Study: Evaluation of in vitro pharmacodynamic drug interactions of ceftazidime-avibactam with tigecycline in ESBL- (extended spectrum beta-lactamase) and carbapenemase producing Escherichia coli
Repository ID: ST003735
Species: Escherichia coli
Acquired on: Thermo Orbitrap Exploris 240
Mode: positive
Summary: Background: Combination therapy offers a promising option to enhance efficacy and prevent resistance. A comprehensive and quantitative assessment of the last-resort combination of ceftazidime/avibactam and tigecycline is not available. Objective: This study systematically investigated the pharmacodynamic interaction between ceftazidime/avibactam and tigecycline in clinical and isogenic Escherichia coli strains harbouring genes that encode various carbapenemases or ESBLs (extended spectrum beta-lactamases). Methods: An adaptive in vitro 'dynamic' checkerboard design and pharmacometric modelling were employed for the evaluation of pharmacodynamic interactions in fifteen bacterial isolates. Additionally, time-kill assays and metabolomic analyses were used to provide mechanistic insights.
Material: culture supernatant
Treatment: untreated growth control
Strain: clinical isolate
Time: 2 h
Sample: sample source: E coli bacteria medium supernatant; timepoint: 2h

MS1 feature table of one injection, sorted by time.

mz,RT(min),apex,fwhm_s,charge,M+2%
72.0806,0.02,1.6e6,4,-,-
86.0963,0.07,3.1e6,7,-,-
132.0653,0.12,1.1e6,6,-,-
76.0392,0.12,6.0e5,9,1,-
72.0806,0.14,1.7e6,9,-,-
120.0654,0.14,1.5e6,7,-,-
86.0963,0.15,3.2e6,9,-,-
132.1017,0.18,5.3e6,6,-,-
76.0392,0.18,5.9e5,12,-,-
86.0963,0.23,3.0e6,5,-,-
132.0653,0.24,1.1e6,18,-,-
60.0443,0.29,1.0e6,8,-,-
130.0497,0.35,8.0e5,17,-,-
132.1017,0.37,5.3e6,14,-,-
150.0581,0.38,2.2e6,7,-,-
76.0392,0.40,5.7e5,10,-,-
120.0654,0.43,1.5e6,16,-,-
104.0705,0.44,8.9e5,13,-,-
106.0497,0.47,5.3e5,57,-,-
90.0548,0.52,2.0e6,21,-,-
72.0806,0.54,1.6e6,25,-,-
132.0653,0.54,1.1e6,11,-,-
132.1017,0.55,5.4e6,8,-,-
120.0653,0.55,1.5e6,6,-,-
150.0581,0.57,2.2e6,11,-,-
60.0443,0.60,9.9e5,6,-,-
86.0963,0.63,3.1e6,20,-,-
72.0806,0.67,1.6e6,14,-,-
130.0497,0.67,8.2e5,12,-,-
708.5105,0.69,1.1e6,5,1,10
778.5157,0.69,5.5e5,6,1,-
628.1940,0.70,2.1e6,7,1,33
371.1010,0.70,1.4e6,7,-,-
554.1753,0.70,1.1e6,6,1,27
685.4345,0.70,8.2e5,6,1,-
506.2956,0.70,6.3e5,5,-,-
333.2997,0.72,4.2e6,6,1,-
485.2894,0.72,4.1e6,6,1,10
502.3160,0.72,3.2e6,6,1,-
468.3892,0.72,3.1e6,6,1,-
600.4676,0.72,2.2e6,6,1,-
406.2434,0.72,1.9e6,6,1,-
644.4935,0.72,1.6e6,6,1,7
540.4466,0.72,1.1e6,6,1,-
482.4048,0.72,1.0e6,6,1,-
438.3787,0.72,8.9e5,6,1,-
394.3526,0.72,8.2e5,6,-,-
418.2434,0.72,8.1e5,5,1,-
628.4987,0.72,7.3e5,6,1,-
422.2535,0.72,6.4e5,6,1,-
404.2277,0.72,6.1e5,6,-,-
672.5248,0.72,5.5e5,6,1,-
357.1905,0.72,5.3e5,5,-,-
151.0963,0.72,5.3e5,6,-,-
680.4793,0.74,6.2e6,9,1,12
350.3263,0.74,3.7e6,6,1,11
338.3415,0.74,3.4e6,8,1,-
512.4153,0.74,3.1e6,6,1,-
424.3631,0.74,2.9e6,6,1,-
556.4414,0.74,2.6e6,6,1,7
380.3369,0.74,1.4e6,6,1,-
688.5196,0.74,1.1e6,6,1,-
318.2401,0.74,1.1e6,5,1,-
363.3103,0.74,1.1e6,6,1,-
496.4204,0.74,1.1e6,6,1,-
504.3233,0.74,1.0e6,6,1,-
452.3943,0.74,9.6e5,6,1,-
269.1382,0.74,8.9e5,5,-,-
526.4309,0.74,8.5e5,6,1,-
584.4727,0.74,8.2e5,6,1,-
570.4570,0.74,7.8e5,6,1,-
614.4833,0.74,7.7e5,6,1,-
319.2841,0.74,7.7e5,6,-,-
732.5456,0.74,6.6e5,6,1,-
475.2969,0.74,6.0e5,7,1,-
408.3683,0.74,5.2e5,6,-,-
241.1433,0.74,5.2e5,6,-,-
415.2114,0.75,5.8e6,6,1,-
536.1650,0.75,2.5e6,7,1,26
702.2126,0.75,1.4e6,8,1,36
776.2311,0.75,9.6e5,9,1,43
543.2790,0.75,8.8e5,8,1,-
322.2011,0.75,6.3e5,6,-,-
282.2425,0.75,5.7e5,6,-,-
454.3525,0.75,5.5e5,6,1,-
280.2633,0.77,5.3e6,6,1,-
268.2270,0.77,4.8e6,6,1,-
314.2688,0.77,2.1e6,6,1,-
432.2380,0.77,2.0e6,6,1,-
336.2507,0.77,1.2e6,6,-,-
334.2350,0.77,9.7e5,6,1,-
270.2426,0.77,9.5e5,6,1,-
279.2317,0.77,7.8e5,7,-,-
263.2368,0.77,6.9e5,6,-,-
294.2425,0.78,4.7e6,6,1,-
298.2738,0.78,4.4e6,6,1,-
387.1930,0.78,3.5e6,6,1,-
312.2531,0.78,3.2e6,6,1,13
292.2270,0.78,2.5e6,6,1,-
313.2484,0.78,2.3e6,5,1,-
316.2844,0.78,2.3e6,6,1,-
310.2375,0.78,2.3e6,6,1,-
228.1957,0.78,1.9e6,9,1,-
252.2321,0.78,1.5e6,6,1,-
338.2663,0.78,9.6e5,6,-,-
350.2299,0.78,7.1e5,6,-,-
322.1582,0.78,6.3e5,6,-,-
295.2266,0.78,5.4e5,6,-,-
304.2997,0.80,6.3e6,6,1,-
299.2327,0.80,3.2e6,6,1,-
333.2172,0.80,2.0e6,7,1,-
347.2327,0.80,1.9e6,5,1,-
344.2428,0.80,1.7e6,5,1,-
278.2476,0.80,1.5e6,5,1,-
328.2480,0.80,1.3e6,5,1,-
380.2542,0.80,8.7e5,4,-,-
366.2252,0.80,6.2e5,5,-,-
277.2160,0.80,6.1e5,6,-,-
298.3467,0.80,6.1e5,5,-,-
418.2699,0.80,5.5e5,5,-,-
327.1912,0.81,2.2e6,5,-,-
341.2069,0.81,1.4e6,5,-,-
226.1800,0.81,1.4e6,8,-,-
330.2637,0.81,1.4e6,4,-,-
200.1644,0.81,1.1e6,4,-,-
186.1487,0.81,9.4e5,5,-,-
309.2268,0.81,8.0e5,5,-,-
308.2220,0.81,7.8e5,6,-,-
285.2171,0.81,7.0e5,4,-,-
368.4249,0.81,5.3e5,4,-,-
227.1753,0.83,6.7e6,6,1,-
356.2542,0.83,6.0e6,4,-,-
305.1858,0.83,4.2e6,3,1,-
297.2171,0.83,3.3e6,3,-,-
467.3226,0.83,3.1e6,3,-,-
354.2386,0.83,3.0e6,6,1,-
312.1745,0.83,2.1e6,4,-,-
331.2010,0.83,2.1e6,4,-,-
261.1596,0.83,2.0e6,4,-,-
301.2120,0.83,1.6e6,3,-,-
358.3677,0.83,1.3e6,4,-,-
181.1334,0.83,1.2e6,5,-,-
402.2382,0.83,1.1e6,3,-,-
420.2492,0.83,1.0e6,5,-,-
352.2230,0.83,9.1e5,3,-,-
341.2433,0.83,8.6e5,6,-,-
400.2805,0.83,7.9e5,4,-,-
315.1912,0.83,6.0e5,7,-,-
489.3067,0.84,3.8e6,5,-,-
392.2542,0.84,3.6e6,4,1,-
213.1596,0.84,3.3e6,6,-,-
158.1174,0.84,2.6e6,6,-,-
552.3388,0.84,2.2e6,3,-,-
425.2756,0.84,1.1e6,4,-,-
288.2895,0.84,1.1e6,4,-,-
358.2334,0.84,1.1e6,4,-,-
287.1964,0.84,1.1e6,7,-,-
386.2286,0.84,8.0e5,6,-,-
455.2862,0.84,7.3e5,3,-,-
381.2148,0.84,6.9e5,7,-,-
402.2228,0.84,6.1e5,7,-,-
170.1175,0.84,5.8e5,15,-,-
228.4167,0.84,5.5e5,8,-,-
245.1283,0.86,6.6e6,8,1,-
257.1859,0.86,3.6e6,10,1,-
324.1916,0.86,1.5e6,9,-,-
489.2371,0.86,1.5e6,9,-,-
423.2601,0.86,1.4e6,7,-,-
498.3032,0.86,1.4e6,4,-,-
385.2445,0.86,1.2e6,8,-,-
553.3331,0.86,1.0e6,4,-,-
582.3241,0.86,8.7e5,4,-,-
417.2164,0.86,6.2e5,8,-,-
332.1600,0.86,6.0e5,9,-,-
472.2853,0.86,5.7e5,6,-,-
429.2706,0.87,1.3e6,8,1,-
511.2872,0.87,1.2e6,5,-,-
553.8009,0.87,9.2e5,6,2,-
561.7983,0.89,5.9e5,6,2,-
376.2552,0.90,1.2e6,7,-,-
571.4172,0.90,5.6e5,6,-,-
497.2715,0.92,3.2e6,8,1,-
411.2600,0.92,2.2e6,15,1,-
374.2284,0.92,1.9e6,15,-,-
213.1233,0.92,1.5e6,18,-,-
371.2287,0.92,1.3e6,12,1,-
527.2822,0.92,1.2e6,8,1,-
303.2139,0.92,1.2e6,11,-,-
440.2500,0.92,1.1e6,9,1,-
291.1702,0.92,1.0e6,14,-,-
179.1542,0.92,7.0e5,11,-,-
433.2425,0.92,6.6e5,6,-,-
380.1580,0.92,6.3e5,6,-,-
657.4173,0.92,5.8e5,8,-,-
415.2550,0.94,4.3e6,13,-,-
191.1542,0.94,3.4e6,10,1,-
227.1389,0.94,3.2e6,14,-,-
463.2889,0.94,2.8e6,9,1,-
270.1924,0.94,2.1e6,9,-,-
364.1841,0.94,1.2e6,7,-,-
165.1385,0.94,7.3e5,8,-,-
519.2540,0.94,7.2e5,7,-,-
526.3232,0.94,6.4e5,8,-,-
437.2368,0.94,6.0e5,6,-,-
397.2443,0.94,5.9e5,16,-,-
479.2972,0.95,2.0e6,13,1,-
479.2626,0.95,1.5e6,9,1,-
328.1867,0.95,7.9e5,8,-,-
243.1491,0.95,7.1e5,8,-,-
443.2498,0.95,6.9e5,15,-,-
243.1702,0.95,6.0e5,13,-,-
376.1864,0.97,3.6e6,6,1,-
255.1702,0.97,2.9e6,12,1,-
485.2603,0.97,2.8e6,5,-,-
584.3285,0.97,2.2e6,5,1,-
259.1651,0.97,1.7e6,6,-,-
340.1866,0.97,1.5e6,6,-,-
151.1228,0.97,1.2e6,9,-,-
321.1807,0.97,1.2e6,7,-,-
225.1233,0.97,8.7e5,14,-,-
201.1232,0.97,6.4e5,21,-,-
244.1371,0.97,5.5e5,6,-,-
782.5377,0.98,3.1e6,5,1,-
261.1230,0.98,1.6e6,18,-,-
380.1943,0.98,1.4e6,8,-,-
360.1917,0.98,1.3e6,16,-,-
360.1586,0.98,1.1e6,7,-,-
449.2735,0.98,9.3e5,10,-,-
189.1021,0.98,8.2e5,5,-,-
416.2585,0.98,8.1e5,14,-,-
169.0970,0.98,7.8e5,20,-,-
570.3490,0.98,7.0e5,15,-,-
675.4645,0.98,5.9e5,8,-,-
177.1385,0.98,5.5e5,14,-,-
178.0684,0.98,5.3e5,5,-,-
366.2361,1.00,6.4e6,11,1,-
683.4694,1.00,4.7e6,5,1,-
332.2178,1.00,4.1e6,18,-,-
382.2101,1.00,3.7e6,10,1,-
471.2448,1.00,3.7e6,5,1,-
242.1862,1.00,3.6e6,21,-,-
586.3807,1.00,3.5e6,7,1,-
657.4541,1.00,3.4e6,11,1,-
659.4698,1.00,3.3e6,14,1,-
360.2127,1.00,3.0e6,13,1,-
199.1804,1.00,2.8e6,6,-,-
376.2229,1.00,2.7e6,6,-,-
364.2204,1.00,2.0e6,8,1,-
709.4827,1.00,2.0e6,6,1,-
707.4671,1.00,1.6e6,5,1,-
780.5223,1.00,1.4e6,5,1,-
441.2974,1.00,1.3e6,6,-,-
412.2230,1.00,1.3e6,4,-,-
316.1290,1.00,1.0e6,8,-,-
295.1109,1.00,9.9e5,6,-,-
185.1647,1.00,9.5e5,18,-,-
183.1127,1.00,9.3e5,8,-,-
770.5384,1.00,8.6e5,4,-,-
183.1491,1.00,8.5e5,12,-,-
343.2356,1.00,8.0e5,5,-,-
414.2347,1.00,7.6e5,15,-,-
211.1076,1.00,7.4e5,21,-,-
620.3648,1.00,7.3e5,11,-,-
378.2385,1.00,6.4e5,6,-,-
570.3239,1.00,6.4e5,10,-,-
585.4329,1.00,6.4e5,7,1,-
441.2341,1.00,6.2e5,16,-,-
242.1580,1.00,6.1e5,5,-,-
468.2449,1.00,5.5e5,6,-,-
719.4692,1.00,5.4e5,5,-,-
669.4538,1.01,6.2e6,6,1,-
588.4327,1.01,6.0e6,6,1,4
510.3282,1.01,4.0e6,8,-,-
289.1544,1.01,3.7e6,6,1,-
330.2385,1.01,2.6e6,6,1,-
181.0970,1.01,2.5e6,24,1,79
72.0806,1.01,2.5e6,33,-,-
489.2736,1.01,2.1e6,9,1,-
461.2732,1.01,1.8e6,12,1,-
754.5064,1.01,1.4e6,6,1,-
247.1110,1.01,1.3e6,8,-,-
505.3018,1.01,1.3e6,6,-,-
492.2898,1.01,1.2e6,6,-,-
477.2470,1.01,1.1e6,6,-,-
337.2232,1.01,9.2e5,14,-,-
408.2492,1.01,9.1e5,8,-,-
766.5064,1.01,9.0e5,6,1,-
588.3423,1.01,8.8e5,6,-,-
445.3017,1.01,8.7e5,7,-,-
378.2135,1.01,8.1e5,18,-,-
740.4909,1.01,7.9e5,6,-,-
622.4166,1.01,7.8e5,6,-,-
691.4364,1.01,6.5e5,7,-,-
201.1598,1.01,5.9e5,4,-,-
572.3109,1.01,5.6e5,9,-,-
574.4172,1.01,5.4e5,12,-,-
199.1076,1.03,4.6e6,18,1,-
326.2072,1.03,4.1e6,19,1,12
655.4382,1.03,3.5e6,6,1,-
318.2020,1.03,1.7e6,14,1,-
572.4010,1.03,1.4e6,14,1,-
532.3100,1.03,1.2e6,10,1,-
693.4515,1.03,1.1e6,6,1,-
681.4515,1.03,1.1e6,12,1,-
246.1827,1.03,1.0e6,9,-,-
120.0806,1.03,1.0e6,58,-,-
677.4205,1.03,6.9e5,5,-,-
300.1552,1.03,6.9e5,7,-,-
548.2839,1.03,6.7e5,9,-,-
302.2072,1.03,6.6e5,15,-,-
679.4364,1.03,5.7e5,12,-,-
643.4381,1.04,3.9e6,8,1,-
314.2072,1.04,3.7e6,20,1,-
560.4011,1.04,2.6e6,9,1,-
394.2335,1.04,2.6e6,10,1,-
350.2047,1.04,2.1e6,14,1,-
336.1916,1.04,1.4e6,20,-,-
366.1787,1.04,1.3e6,11,1,-
171.1490,1.04,1.0e6,17,-,-
641.4225,1.04,8.3e5,8,-,-
665.4200,1.04,7.2e5,8,-,-
199.1440,1.06,2.3e6,18,1,-
631.4379,1.06,1.1e6,8,1,-
354.1786,1.07,1.4e6,19,1,-
263.1424,1.07,8.7e5,15,-,-
653.4207,1.07,6.0e5,9,-,-
338.2047,1.09,2.3e6,14,-,-
544.3699,1.11,8.9e5,11,-,-
90.0548,1.17,1.9e6,31,-,-
155.0813,1.18,1.6e6,15,-,-
104.0705,1.18,1.2e6,53,-,-
594.3972,1.24,5.7e5,24,1,-
90.0548,1.26,1.8e6,6,-,-
228.1705,1.37,5.5e5,30,-,-
123.0843,1.38,5.3e5,41,-,-
354.2384,1.41,1.1e6,5,-,-
304.2995,1.43,3.4e6,29,1,-
315.2275,1.43,1.0e6,5,-,-
252.1474,1.43,8.7e5,21,-,-
144.9819,1.43,8.0e5,4,-,-
347.2324,1.43,7.9e5,5,1,-
370.2697,1.44,3.5e6,5,1,-
341.2067,1.44,6.7e5,5,-,-
251.1586,1.44,5.6e5,16,-,-
340.2228,1.46,5.2e6,5,1,-
297.2170,1.46,2.0e6,5,1,-
380.2541,1.46,6.1e5,6,1,-
400.2804,1.47,6.5e5,5,-,-
283.2013,1.47,5.9e5,6,-,-
301.2119,1.49,3.0e6,6,1,-
327.1911,1.49,1.2e6,6,-,-
398.2282,1.49,5.3e5,7,-,-
154.0861,1.51,5.9e6,16,1,-
344.2438,1.51,6.5e5,4,-,-
313.1545,1.51,5.9e5,7,-,-
356.2541,1.52,4.0e6,5,1,-
195.1127,1.52,2.5e6,5,1,-
325.1755,1.52,2.2e6,5,-,-
467.3224,1.52,1.8e6,4,1,-
365.1856,1.52,1.6e6,4,-,-
386.2648,1.52,9.1e5,5,-,-
112.1119,1.52,7.3e5,5,-,-
368.2541,1.54,4.9e6,4,1,-
144.1018,1.54,4.0e6,4,-,-
331.2013,1.54,4.0e6,5,1,-
287.1963,1.54,3.6e6,6,1,-
335.1963,1.54,7.8e5,6,-,-
239.1488,1.54,5.7e5,6,-,-
191.1541,1.55,4.5e6,5,1,-
363.2275,1.55,2.0e6,5,1,-
312.1915,1.55,1.6e6,5,1,-
453.3068,1.55,1.3e6,6,1,-
397.2119,1.55,1.1e6,5,-,-
372.2489,1.55,1.0e6,4,-,-
349.2119,1.55,9.6e5,6,1,-
181.1334,1.55,9.6e5,5,-,-
339.1702,1.55,8.6e5,4,-,-
362.2067,1.55,5.4e5,6,-,-
192.1018,1.57,5.3e6,4,-,-
213.1232,1.57,4.9e6,4,-,-
261.1231,1.57,4.7e6,4,-,-
243.1701,1.57,3.7e6,4,-,-
177.1385,1.57,2.4e6,5,-,-
165.1385,1.57,2.3e6,3,-,-
323.1421,1.57,2.0e6,4,-,-
311.1598,1.57,1.7e6,4,-,-
273.1807,1.57,1.7e6,6,-,-
187.1228,1.57,1.4e6,4,-,-
294.1809,1.57,1.3e6,4,-,-
370.2333,1.57,1.2e6,6,-,-
359.1598,1.57,1.2e6,4,-,-
274.2739,1.57,1.1e6,3,-,-
288.2895,1.57,1.1e6,4,-,-
239.1389,1.57,1.0e6,8,-,-
402.2385,1.57,9.0e5,5,-,-
167.0813,1.57,8.8e5,4,-,-
251.1752,1.57,8.4e5,3,-,-
319.1688,1.57,8.2e5,5,-,-
277.1543,1.57,7.2e5,4,-,-
295.1624,1.57,7.0e5,6,-,-
